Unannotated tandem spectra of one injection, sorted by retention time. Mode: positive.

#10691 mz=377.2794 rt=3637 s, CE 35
359.3021	1.00

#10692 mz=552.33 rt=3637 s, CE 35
184.0931	0.20
394.4097	0.04
412.3132	0.65
434.3536	0.11
446.1992	0.03
452.3968	0.50
463.4072	0.02
492.0753	0.04
503.5526	0.03
506.0765	0.04
516.2959	0.13
517.1059	0.04
533.4260	0.46
534.3854	1.00
535.3348	0.13

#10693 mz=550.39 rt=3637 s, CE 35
184.0496	0.08
312.8622	0.02
505.3873	0.02
515.1714	0.04
532.4073	1.00
533.0987	0.04

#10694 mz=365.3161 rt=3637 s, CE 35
305.2314	0.02
347.3380	1.00

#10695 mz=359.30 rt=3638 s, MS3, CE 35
138.2243	0.04
142.0798	0.05
169.0968	0.15
183.1790	0.08
188.6258	0.04
197.3360	0.04
209.3248	0.05
211.2215	0.34
225.1255	0.09
232.2507	0.06
243.3402	0.02
253.1228	0.66
254.9018	0.04
261.8081	0.06
270.2554	0.04
272.0204	0.03
284.3943	0.03
296.5209	0.06
314.4884	0.07
324.3841	0.29
341.1796	0.89
342.3632	1.00

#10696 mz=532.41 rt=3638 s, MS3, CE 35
337.4366	0.02
375.3801	0.08
383.2736	0.04
473.3754	1.00
496.2832	0.08
522.5015	0.08

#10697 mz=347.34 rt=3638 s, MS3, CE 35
126.0887	0.02
140.3681	0.04
185.2156	0.02
187.2515	0.02
230.2455	0.03
243.1714	0.06
246.2234	0.09
259.1794	0.11
265.3864	0.05
271.1839	0.03
289.0429	0.04
329.7577	0.13
330.4933	1.00

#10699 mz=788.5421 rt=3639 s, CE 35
513.3763	0.04
527.3092	0.02
532.4195	0.04
603.4252	0.24
604.5865	1.00
715.7640	0.04
729.2989	0.05
742.6524	0.04

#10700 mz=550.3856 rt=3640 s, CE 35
183.9780	0.13
338.9714	0.04
355.2948	0.02
383.9465	0.03
411.1033	0.02
514.0064	0.05
531.8500	0.05
532.5059	1.00
533.3696	0.03

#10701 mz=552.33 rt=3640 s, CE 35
184.0567	0.13
394.3398	0.09
412.3398	0.50
434.1681	0.10
435.6562	0.03
438.4589	0.05
452.3138	1.00
457.4502	0.02
491.3301	0.05
499.2858	0.03
503.2557	0.02
516.1033	0.06
533.3370	0.37
534.7209	0.41

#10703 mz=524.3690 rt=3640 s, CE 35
183.9881	0.19
339.2084	0.03
380.2407	0.03
462.4139	0.03
478.1116	0.03
479.3112	0.02
481.0312	0.06
487.9467	0.02
488.5639	0.03
493.4231	0.03
506.4876	1.00

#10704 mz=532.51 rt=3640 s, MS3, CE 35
254.0996	0.18
349.6534	0.08
473.4579	1.00
495.9816	0.09

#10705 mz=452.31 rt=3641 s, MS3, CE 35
184.0561	0.17
392.1003	0.06
434.3869	1.00

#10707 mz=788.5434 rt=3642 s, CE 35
237.9706	0.02
505.3019	0.06
508.5790	0.03
565.1018	0.03
604.4825	1.00
674.5313	0.03
700.9219	0.02
753.2841	0.02
772.5258	0.04

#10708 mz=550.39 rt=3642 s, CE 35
184.0799	0.14
279.1895	0.03
329.3914	0.03
399.4886	0.04
514.9759	0.02
532.4000	1.00

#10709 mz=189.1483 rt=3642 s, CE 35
106.9892	0.06
109.9619	0.04
110.9258	0.11
124.9542	0.11
133.0066	0.06
143.0473	0.02
147.9150	0.03
153.0791	0.09
171.0154	1.00
171.8034	0.09

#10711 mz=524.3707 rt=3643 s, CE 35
183.9843	0.18
292.2324	0.02
339.3399	0.04
397.3060	0.02
479.2482	0.03
500.3865	0.02
506.5536	1.00
509.2831	0.02

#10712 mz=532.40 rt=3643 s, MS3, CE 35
193.8491	0.08
466.4735	0.12
473.3596	1.00
514.2668	0.14

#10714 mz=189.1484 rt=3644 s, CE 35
97.0762	0.08
104.9151	0.10
128.9039	0.11
145.0426	0.03
161.0272	0.20
171.0338	1.00

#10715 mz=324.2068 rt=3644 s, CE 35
212.1065	0.03
268.1227	1.00

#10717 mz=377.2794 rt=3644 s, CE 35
110.1223	0.08
169.2164	0.33
171.1114	0.32
185.0715	0.10
209.9685	0.17
213.1599	0.14
226.1214	0.11
250.8903	0.16
255.2001	0.09
293.3235	0.05
304.8038	0.11
315.2810	0.13
321.1683	0.32
329.9279	0.34
343.1680	0.47
344.2841	0.61
345.3624	0.06
360.8329	1.00
362.2077	0.05

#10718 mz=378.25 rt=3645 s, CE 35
165.1768	0.06
195.1316	0.02
216.2601	0.04
216.9103	0.03
241.1896	0.02
267.0318	0.02
271.2643	0.02
273.0992	0.02
289.0950	0.06
292.3482	0.03
311.1372	0.03
318.7310	0.02
324.9475	0.08
329.0291	0.09
336.8305	0.06
342.3302	0.06
343.0934	0.06
359.2196	0.09
360.3837	1.00
361.2674	0.08

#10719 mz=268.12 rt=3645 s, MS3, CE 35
212.1243	1.00
252.1046	0.09

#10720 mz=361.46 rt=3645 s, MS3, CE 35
153.1931	0.03
186.9617	0.02
195.1415	0.02
213.4028	0.04
227.1266	0.07
229.3288	0.05
234.0000	0.02
245.1363	0.11
246.9731	0.04
255.3145	0.11
262.0922	0.05
272.3494	0.03
273.1930	0.03
274.3654	0.02
275.4781	0.03
290.3224	0.19
313.9069	0.03
315.3424	0.37
316.4467	0.02
326.0656	0.06
332.3295	0.04
333.3929	0.04
343.3947	0.44
344.3765	1.00

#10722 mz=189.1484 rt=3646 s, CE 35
113.1017	0.03
119.0239	0.04
133.1049	0.03
142.9859	0.06
147.0336	0.05
148.1945	0.03
161.0723	0.04
161.8955	0.03
171.1048	1.00
171.9775	0.06
174.1452	0.03

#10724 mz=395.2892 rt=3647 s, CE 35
247.0339	0.02
257.1162	0.03
328.9105	0.02
330.3173	0.03
342.1874	0.05
348.1801	0.26
360.2635	0.40
377.3556	1.00

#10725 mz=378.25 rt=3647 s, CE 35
133.0476	0.09
141.1873	0.04
147.0562	0.05
152.9236	0.02
161.0348	0.15
164.9883	0.03
179.1318	0.09
191.2203	0.06
195.1770	0.03
206.7733	0.03
216.7795	0.02
235.0555	0.03
241.1671	0.02
255.2240	0.09
272.8075	0.03
286.8803	0.03
297.2094	0.09
307.0602	0.08
311.3563	0.03
315.1913	0.03
332.0463	0.03
335.3018	0.02
343.1418	0.08
358.9592	0.11
360.2781	1.00
361.1151	0.10
368.9881	0.19

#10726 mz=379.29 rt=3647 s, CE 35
344.2951	0.08
361.3211	1.00
362.1376	0.07

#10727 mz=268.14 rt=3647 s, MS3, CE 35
184.1773	0.02
212.0933	1.00
252.2383	0.06

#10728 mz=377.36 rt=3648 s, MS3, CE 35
203.0065	0.05
209.2490	0.07
272.0373	0.09
292.4005	0.14
324.1084	0.05
330.4974	0.19
341.2440	0.15
342.4670	0.18
348.0077	0.42
348.6742	0.08
359.3008	1.00
360.4003	0.96

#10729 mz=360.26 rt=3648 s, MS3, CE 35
146.9542	0.03
165.8785	0.04
168.2068	0.16
180.1693	0.03
183.0931	0.03
196.2968	0.02
209.9562	0.08
212.1368	0.02
217.3429	0.03
221.8611	0.05
229.2045	0.20
237.3254	0.03
241.2735	0.06
247.4915	0.17
248.1872	0.23
250.1675	0.02
257.2628	0.47
260.0704	0.04
262.3982	0.06
275.2554	0.04
277.2195	0.02
313.1727	0.04
314.3774	0.13
324.2262	0.13
332.3882	0.39
342.2662	1.00

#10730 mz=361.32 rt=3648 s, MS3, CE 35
199.3627	0.04
203.1534	0.02
205.8217	0.02
207.3731	0.02
215.3510	0.03
227.1779	0.02
237.2713	0.02
244.9199	0.02
245.5272	0.03
247.2437	0.06
251.3320	0.02
255.1845	0.08
262.5485	0.03
272.6290	0.07
273.3360	0.07
290.2379	0.27
315.3289	0.04
316.3228	0.06
326.2442	0.06
332.2305	0.04
333.3763	0.11
343.2457	0.30
344.3828	1.00

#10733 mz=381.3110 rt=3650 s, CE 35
363.3041	1.00

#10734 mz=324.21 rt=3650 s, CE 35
212.1116	0.04
268.1370	1.00

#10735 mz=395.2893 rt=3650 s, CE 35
209.9967	0.03
256.9656	0.06
330.1773	0.03
348.2509	0.34
360.1274	0.51
364.0880	0.03
377.3731	1.00
378.2657	0.05

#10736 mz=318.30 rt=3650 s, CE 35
282.2015	0.04
300.2814	1.00
301.0762	0.04

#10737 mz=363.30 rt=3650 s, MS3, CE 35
131.1676	0.02
133.8618	0.02
163.1694	0.04
165.0710	0.02
187.1951	0.04
229.1963	0.07
231.3452	0.06
238.3430	0.02
257.2361	0.49
274.4241	0.06
276.3171	0.03
292.3833	0.24
317.2433	0.03
318.2047	0.02
327.2607	0.04
328.3891	0.47
345.3372	1.00
346.4216	0.79

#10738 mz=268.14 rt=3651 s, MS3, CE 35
212.0519	1.00
252.1640	0.08

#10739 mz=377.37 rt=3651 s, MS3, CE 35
195.2129	0.03
209.6639	0.02
223.3974	0.05
227.2340	0.02
239.3784	0.05
255.3794	0.14
257.2887	0.08
272.2555	0.04
330.2136	0.12
332.4207	0.02
341.4706	0.31
342.4239	0.09
348.2666	0.47
359.1880	0.92
360.3342	1.00

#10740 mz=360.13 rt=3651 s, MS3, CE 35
147.1003	0.09
184.1061	0.14
193.7664	0.12
199.3840	0.12
209.8579	0.25
210.4718	0.05
214.0889	0.09
229.3030	0.08
231.1715	0.14
231.7723	0.22
257.1656	0.74
259.6576	0.21
272.9811	0.09
287.1158	0.10
297.7538	0.18
301.0087	0.16
314.5129	0.20
315.3096	0.09
324.2089	0.20
332.4239	1.00
342.1780	0.78

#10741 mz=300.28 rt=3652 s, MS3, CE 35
96.8700	0.04
103.1888	0.02
137.1122	0.02
169.1811	0.03
179.1741	0.02
221.0421	0.03
235.1129	0.07
247.0248	0.04
264.3022	0.15
265.1791	0.10
282.2582	1.00

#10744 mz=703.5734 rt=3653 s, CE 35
370.9846	0.04
447.0463	0.04
469.2072	0.04
521.2649	0.05
531.7006	0.07
537.1149	0.13
572.9882	0.07
583.8145	0.35
588.8519	0.14
605.4016	0.07
614.1156	0.06
625.9526	0.12
627.3770	0.09
644.9709	0.14
660.8243	0.14
685.5557	1.00
686.4504	0.62
687.2917	0.14
691.7532	0.11
693.4893	0.09
696.2348	0.13

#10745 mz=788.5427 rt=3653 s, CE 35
603.6281	1.00
770.5287	0.03

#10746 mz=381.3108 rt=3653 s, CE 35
363.3080	1.00

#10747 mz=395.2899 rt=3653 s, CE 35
257.2527	0.05
330.1147	0.03
332.3367	0.03
342.2130	0.07
348.1878	0.29
360.1108	0.73
377.2759	1.00

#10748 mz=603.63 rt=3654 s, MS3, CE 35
215.2436	0.10
227.0038	0.18
247.0978	0.14
260.6674	0.10
263.1791	0.99
265.4946	0.26
267.0866	0.12
319.2589	1.00
335.0746	0.15
341.5125	0.08
343.0101	0.29
385.4956	0.16
501.3342	0.20
529.8275	0.23
538.5571	0.51
547.7643	0.90
554.5154	0.10

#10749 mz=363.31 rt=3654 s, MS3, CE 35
187.1208	0.02
196.1452	0.02
229.1108	0.03
239.2094	0.02
257.1762	0.23
274.2240	0.08
275.1824	0.02
276.3140	0.06
292.2331	0.14
317.2139	0.15
318.3776	0.03
328.2534	0.26
345.3237	0.52
346.3424	1.00

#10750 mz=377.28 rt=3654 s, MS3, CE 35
145.2324	0.03
185.1718	0.06
195.0680	0.03
209.1540	0.10
222.0479	0.02
245.3381	0.02
247.1569	0.05
253.2292	0.03
257.0103	0.04
270.9532	0.05
272.1370	0.03
273.0349	0.03
292.3899	0.03
330.0897	0.13
341.2284	0.21
342.3940	0.02
347.4560	0.13
348.2978	0.22
359.2517	1.00
360.2636	0.66

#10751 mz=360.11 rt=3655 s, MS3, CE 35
196.1597	0.06
219.3882	0.09
227.2363	0.22
247.4736	0.09
257.2938	0.63
265.0555	0.14
297.3159	0.15
314.5341	0.09
332.3112	0.08
342.3600	1.00

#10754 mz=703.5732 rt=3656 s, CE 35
318.7888	0.05
423.8477	0.12
563.5560	0.14
573.6774	0.15
617.4738	0.06
644.8043	0.14
647.5711	0.06
660.2463	0.13
677.3842	0.26
685.3750	0.35
686.4928	1.00

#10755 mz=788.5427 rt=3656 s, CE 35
603.5255	1.00
674.3606	0.02

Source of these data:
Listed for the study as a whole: food metagenome, blank sample
Mass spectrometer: LTQ-FT (Thermo Fisher Scientific)
Sample: food: Bread; organism: food metagenome
Data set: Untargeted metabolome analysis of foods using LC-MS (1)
